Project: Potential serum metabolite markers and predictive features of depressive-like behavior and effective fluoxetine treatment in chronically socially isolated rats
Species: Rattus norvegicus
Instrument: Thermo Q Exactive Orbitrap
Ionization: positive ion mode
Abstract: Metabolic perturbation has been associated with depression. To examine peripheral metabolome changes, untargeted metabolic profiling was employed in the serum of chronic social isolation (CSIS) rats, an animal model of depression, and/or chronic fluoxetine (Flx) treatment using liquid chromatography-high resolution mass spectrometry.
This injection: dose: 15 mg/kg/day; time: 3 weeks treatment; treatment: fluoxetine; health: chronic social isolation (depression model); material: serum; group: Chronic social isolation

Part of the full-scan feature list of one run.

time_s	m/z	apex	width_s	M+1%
867	296.127	1.8e5	13	-
867	84.061	2.6e4	40	-
867	180.102	2.3e4	33	-
867	137.998	2.2e4	13	-
870	245.185	1.1e6	13	14
870	133.133	4.2e5	17	-
870	120.065	3.4e5	135	-
870	187.144	1.8e5	13	-
870	250.177	5.7e4	112	-
870	227.175	2.8e4	20	-
870	134.071	2.0e4	33	-
880	105.042	9.6e5	13	-
880	180.086	3.0e5	13	-
880	162.076	2.0e5	60	-
880	172.108	1.3e5	10	-
880	202.068	4.8e4	13	-
880	145.049	2.1e4	13	-
880	96.057	2.0e4	66	-
880	82.945	1.9e4	36	-
884	199.119	1.6e5	13	-
887	198.123	9.0e5	13	-
887	220.105	3.9e5	13	-
887	130.159	3.5e5	17	-
887	154.134	3.1e5	13	-
890	260.160	4.3e5	20	11
890	76.039	2.4e5	63	-
890	255.133	1.8e5	43	14
890	266.186	1.3e5	13	-
890	103.086	4.1e4	106	-
890	282.142	3.3e4	13	-
890	168.065	2.7e4	116	-
890	212.139	2.5e4	27	-
894	74.096	1.4e6	23	-
894	84.081	7.2e5	63	-
894	141.113	4.1e5	23	-
894	104.070	3.3e5	30	-
894	70.065	2.4e5	102	6
894	225.132	2.2e5	13	-
894	204.147	1.7e5	13	-
894	158.128	1.6e5	13	-
894	83.065	9.3e4	20	-
894	92.110	3.1e4	132	-
894	117.102	2.4e4	23	-
894	83.045	2.3e4	53	-
897	105.042	9.8e5	27	-
897	84.057	4.9e5	40	-
900	217.154	1.0e5	16	-
900	248.983	2.2e4	63	-
904	110.008	7.5e4	53	-
904	393.297	5.7e4	102	-
904	106.086	2.0e4	125	-
904	95.044	1.9e4	53	-
907	197.103	8.3e5	13	8
907	219.085	2.3e5	13	-
907	211.118	2.0e5	13	-
907	206.114	1.3e5	16	-
907	110.071	9.4e4	16	-
907	246.144	6.4e4	16	-
907	83.081	4.2e4	66	-
907	228.096	3.7e4	30	-
907	114.558	3.3e4	66	-
907	240.101	3.1e4	23	-
907	152.082	3.1e4	20	-
907	118.079	3.0e4	16	-
910	64.016	9.3e5	16	-
910	276.155	1.5e5	13	-
910	288.202	7.8e4	16	-
910	169.045	4.0e4	53	-
910	299.182	3.0e4	139	-
910	75.055	2.0e4	129	-
913	192.061	4.4e5	59	5
913	141.113	4.0e5	16	-
913	219.133	1.6e5	13	-
913	193.062	4.5e4	49	-
913	201.102	2.0e4	20	-
917	143.118	4.0e5	10	12
917	216.145	3.6e5	16	-
917	225.123	3.3e5	16	-
917	164.067	3.0e5	46	11
917	317.181	2.6e5	16	-
917	279.685	1.8e5	20	32
917	223.074	1.5e5	13	-
917	108.576	1.5e5	13	-
917	94.045	1.2e5	53	-
917	110.060	9.5e4	175	-
917	288.118	6.0e4	16	-
917	141.051	3.7e4	63	-
917	165.047	2.2e4	16	-
917	154.036	2.2e4	26	-
917	265.015	2.0e4	30	-
917	112.087	2.0e4	13	-
917	124.043	1.9e4	49	-
920	130.086	8.8e5	23	-
920	196.153	7.7e5	16	-
920	210.121	3.8e5	16	-
920	249.045	3.6e5	16	-
920	241.030	3.1e5	13	-
920	245.038	1.2e5	13	-
920	239.138	1.2e5	13	-
920	232.103	8.9e4	13	-
920	285.119	8.8e4	13	-
920	206.077	7.1e4	53	-
920	200.128	2.7e4	162	-
920	787.600	2.3e4	69	-
923	74.096	1.6e6	26	-
923	203.139	2.6e5	16	-
923	194.059	6.9e4	43	-
923	85.040	2.6e4	89	-
923	211.056	2.4e4	56	-
923	100.079	2.3e4	46	-
923	222.022	2.0e4	33	-
923	121.084	2.0e4	33	-
926	165.051	8.2e5	43	5
926	144.982	6.6e5	29	-
926	123.040	4.1e5	59	10
926	152.036	2.9e5	59	12
926	168.077	1.5e5	26	-
926	223.988	1.3e5	152	-
926	166.051	9.5e4	43	-
926	170.041	8.7e4	49	-
926	232.165	6.2e4	13	-
926	303.165	5.6e4	20	-
926	83.041	4.9e4	16	-
926	216.170	4.8e4	13	-
926	118.122	3.4e4	23	-
926	128.062	2.9e4	138	-
926	210.112	2.5e4	89	-
926	354.335	2.3e4	56	-
926	302.170	2.0e4	13	-
926	197.128	2.0e4	109	-
926	112.039	1.9e4	26	-
930	88.076	8.8e5	254	-
930	114.066	6.8e5	33	-
930	84.057	4.6e5	20	-
930	141.113	3.8e5	26	-
930	173.078	2.6e5	125	-
930	60.045	2.5e5	43	-
930	259.139	1.2e5	13	-
930	189.073	4.0e4	99	-
930	165.010	3.7e4	165	-
930	124.024	3.0e4	66	-
930	413.265	2.9e4	89	-
930	138.066	1.9e4	79	-
933	288.202	4.6e5	13	-
933	202.155	1.4e5	13	-
933	83.069	8.5e4	53	-
933	287.179	5.8e4	30	-
933	189.080	1.9e4	62	-
936	105.042	6.0e5	26	-
936	268.126	2.8e4	13	-
940	159.113	4.7e4	26	-
943	144.982	7.3e5	30	-
943	84.057	4.2e5	13	-
943	286.175	4.1e5	30	-
943	246.144	3.4e5	23	-
943	210.121	2.9e5	13	-
943	304.161	2.6e5	13	-
943	129.138	7.4e4	53	-
943	196.180	7.1e4	13	-
943	189.046	5.0e4	188	-
943	221.092	3.4e4	102	-
943	170.117	2.6e4	106	-
943	77.070	2.3e4	63	-
946	74.060	5.4e5	30	-
946	104.070	3.7e5	122	-
946	129.102	2.1e5	20	-
946	170.128	1.4e5	13	-
946	171.112	9.8e4	17	-
946	211.116	7.7e4	13	-
946	153.102	7.6e4	13	-
946	190.131	7.1e4	13	-
946	140.107	3.9e4	43	-
946	94.573	3.2e4	13	-
946	100.072	2.7e4	112	-
946	187.107	2.7e4	26	-
946	123.091	2.1e4	39	-
946	127.072	2.0e4	20	-
946	170.081	1.9e4	33	-
950	203.139	7.2e5	13	11
950	205.154	8.9e4	13	-
950	164.920	7.7e4	20	-
950	142.938	6.1e4	16	-
950	232.129	4.6e4	13	-
950	157.060	2.6e4	16	-
950	257.303	2.4e4	79	-
953	272.160	8.1e4	26	-
953	170.082	4.3e4	29	-
956	192.074	6.7e5	16	7
956	276.155	4.7e5	13	-
956	130.159	4.3e5	33	-
956	141.113	3.6e5	17	-
956	204.134	2.1e5	13	-
956	171.090	1.6e5	20	-
956	109.076	1.6e5	20	-
956	214.056	1.3e5	13	-
956	126.102	1.0e5	17	-
956	119.118	9.8e4	16	-
956	144.113	7.0e4	20	-
956	273.040	3.1e4	13	-
956	96.068	2.9e4	16	-
956	238.115	2.9e4	112	-
959	123.080	4.0e4	89	-
959	236.164	1.9e4	20	-
963	157.073	2.4e5	10	-
966	387.046	3.9e4	16	-
966	83.044	2.7e4	26	-
966	298.186	2.5e4	20	-
966	127.039	2.3e4	16	-
966	105.074	2.0e4	115	-
969	164.084	1.3e6	13	-
969	93.045	1.1e6	13	5
969	311.145	5.8e5	13	-
969	164.090	5.3e5	13	-
969	111.055	4.8e5	16	8
969	111.068	4.6e5	13	-
969	117.076	3.8e5	13	-
969	141.113	3.8e5	82	-
969	82.052	3.0e5	13	-
969	112.087	2.9e5	13	-
969	82.048	2.5e5	76	-
969	60.045	2.3e5	20	-
969	117.082	2.3e5	13	-
969	333.127	2.2e5	16	-
969	138.066	2.0e5	13	-
969	256.001	1.5e5	13	-
969	320.156	1.5e5	13	-
969	139.050	1.3e5	13	-
969	224.051	1.2e5	13	-
969	167.092	1.2e5	13	-
969	134.071	1.0e5	13	-
969	83.051	1.0e5	13	-
969	107.060	8.5e4	20	-
969	365.064	7.4e4	16	-
969	139.086	7.0e4	26	-
969	333.115	5.6e4	16	-
969	121.039	4.0e4	20	-
969	238.082	3.9e4	56	-
969	228.170	3.6e4	23	-
969	178.990	3.5e4	109	-
969	179.055	3.5e4	13	-
969	270.016	3.2e4	23	-
969	127.050	3.0e4	165	-
969	68.049	3.0e4	69	-
969	226.164	2.7e4	135	-
969	174.119	2.7e4	36	-
969	83.047	2.7e4	29	-
969	150.091	2.5e4	49	-
969	119.060	2.0e4	36	-
972	156.069	7.3e5	16	-
972	187.069	5.9e5	16	-
972	83.057	5.2e5	29	-
972	156.067	2.8e5	16	-
972	156.065	1.6e5	16	-
972	218.149	1.4e5	13	-
972	342.138	1.0e5	13	-
972	355.109	5.7e4	16	-
972	377.091	5.7e4	16	-
972	296.115	5.3e4	13	-
972	165.101	4.5e4	23	-
972	194.032	3.8e4	13	-
972	204.123	3.3e4	49	-
972	96.057	2.7e4	56	-
972	72.044	2.2e4	132	-
972	130.061	2.2e4	30	-
972	134.060	2.1e4	46	-
976	200.040	4.6e5	23	8
976	446.770	4.7e4	13	-
976	215.125	4.4e4	26	-
976	355.097	3.1e4	16	-
979	130.086	1.1e6	36	11
979	114.066	5.9e5	23	-
979	115.597	4.7e4	16	-
982	146.165	6.3e5	43	-
982	60.056	3.1e5	16	-
982	116.107	1.3e5	56	-
982	138.091	7.0e4	349	-
982	260.171	6.8e4	16	-
982	230.186	4.0e4	13	-
982	145.105	3.4e4	39	-
982	294.227	3.1e4	162	-
982	100.072	2.5e4	33	-
982	256.175	2.5e4	40	-
986	130.159	4.4e5	26	-
986	144.982	4.2e5	53	-
986	130.122	2.2e5	10	-
986	219.082	1.5e5	23	-
986	126.091	3.8e4	56	-
989	175.106	3.4e5	16	-
989	371.211	3.1e5	20	9
989	60.045	2.8e5	53	-
989	175.133	2.3e5	16	-
989	138.105	1.4e5	13	-
989	74.023	7.8e4	16	-
989	175.057	7.0e4	13	-
989	133.097	4.8e4	20	-
989	230.211	3.7e4	72	-
989	354.335	3.1e4	62	-
989	151.030	2.8e4	108	-
989	121.065	2.4e4	106	-
989	153.102	2.1e4	20	-
992	83.058	5.4e5	26	-
992	70.065	5.3e5	16	-
992	523.341	4.9e5	13	-
992	184.123	4.7e5	13	-
992	359.238	2.8e5	13	-
992	114.102	2.8e5	16	-
992	157.108	2.1e5	13	-
992	184.129	1.5e5	13	-
992	131.129	1.4e5	13	-
992	122.084	1.4e5	20	-
992	131.101	1.4e5	13	-
992	179.089	1.3e5	16	-
992	167.104	1.2e5	13	-
992	207.108	1.1e5	20	-
992	275.043	9.4e4	13	-
992	545.323	9.4e4	13	-
992	292.197	8.7e4	16	-
992	83.052	8.3e4	36	-
992	180.073	7.7e4	16	-
992	857.124	7.7e4	16	-
992	83.068	7.0e4	43	-
992	857.170	5.1e4	13	-
995	90.055	1.2e6	53	-
995	84.057	6.1e5	237	-
995	114.091	2.1e5	316	-
995	170.083	1.4e5	10	-
995	252.133	1.3e5	13	-
995	97.076	8.0e4	76	-
995	170.081	6.0e4	13	-
995	170.117	3.5e4	33	-
995	218.138	3.3e4	43	-
995	165.112	3.0e4	46	-
995	80.037	2.8e4	20	-
995	195.005	2.6e4	33	-
995	168.065	2.4e4	33	-
995	117.102	2.2e4	82	-
995	132.080	2.1e4	128	-
995	145.985	1.9e4	30	-
999	64.016	1.1e6	26	4
999	153.066	8.5e5	13	-
999	74.060	4.8e5	40	-
999	72.081	4.1e5	20	-
999	171.090	4.0e5	13	-
999	204.134	3.9e5	13	-
999	88.039	3.4e5	580	-
999	109.076	3.3e5	13	-
999	60.056	3.2e5	40	-
999	124.087	2.6e5	13	-
999	125.071	2.4e5	30	-
999	213.120	1.2e5	10	-
999	226.116	8.6e4	10	-
999	274.187	8.6e4	10	-
999	83.040	7.0e4	30	-
999	146.117	4.3e4	30	-
999	152.107	2.9e4	112	-
999	155.081	2.4e4	33	-
999	277.200	2.3e4	33	-
1002	111.044	1.9e4	43	-
1005	302.134	1.0e6	13	-
1005	337.170	1.1e5	26	-
1005	178.058	5.4e4	23	-
1005	354.931	3.5e4	13	-
1009	221.149	7.4e5	13	-
1009	114.066	6.2e5	40	-
1009	209.128	3.3e5	17	-
1009	242.641	1.3e5	13	-
1009	782.565	3.5e4	30	-
1012	147.106	1.2e6	10	-
1012	179.128	7.6e5	17	18
1012	147.120	5.4e5	13	-
1012	357.248	4.4e5	17	20
1012	130.159	4.1e5	30	-
1012	147.104	3.0e5	16	-
1012	120.065	2.6e5	26	-
1012	227.113	2.3e5	13	-
1012	524.370	2.1e5	16	26
1012	315.199	1.8e5	13	-
1012	66.034	1.2e5	600	-
1012	188.139	1.1e5	20	-
1012	209.138	6.0e4	72	-
1012	152.026	5.9e4	43	-
1012	279.154	5.5e4	13	-
1012	185.630	4.7e4	16	-
1012	140.081	4.1e4	49	-
1012	376.319	3.7e4	76	-
1012	82.065	3.5e4	40	-
1012	142.117	3.0e4	234	-
1012	123.091	2.7e4	30	-
1012	197.128	2.7e4	20	-
1012	71.013	2.2e4	26	-
1015	293.217	1.4e6	13	10
1015	191.076	1.2e6	16	7
1015	169.094	7.6e5	13	-
1015	112.075	5.7e5	13	-
1015	85.084	5.7e5	13	-
1015	154.123	4.3e5	13	-
1015	102.091	4.2e5	72	-
1015	90.094	3.5e5	13	-
1015	101.107	2.8e5	13	-
1015	359.163	2.7e5	13	-
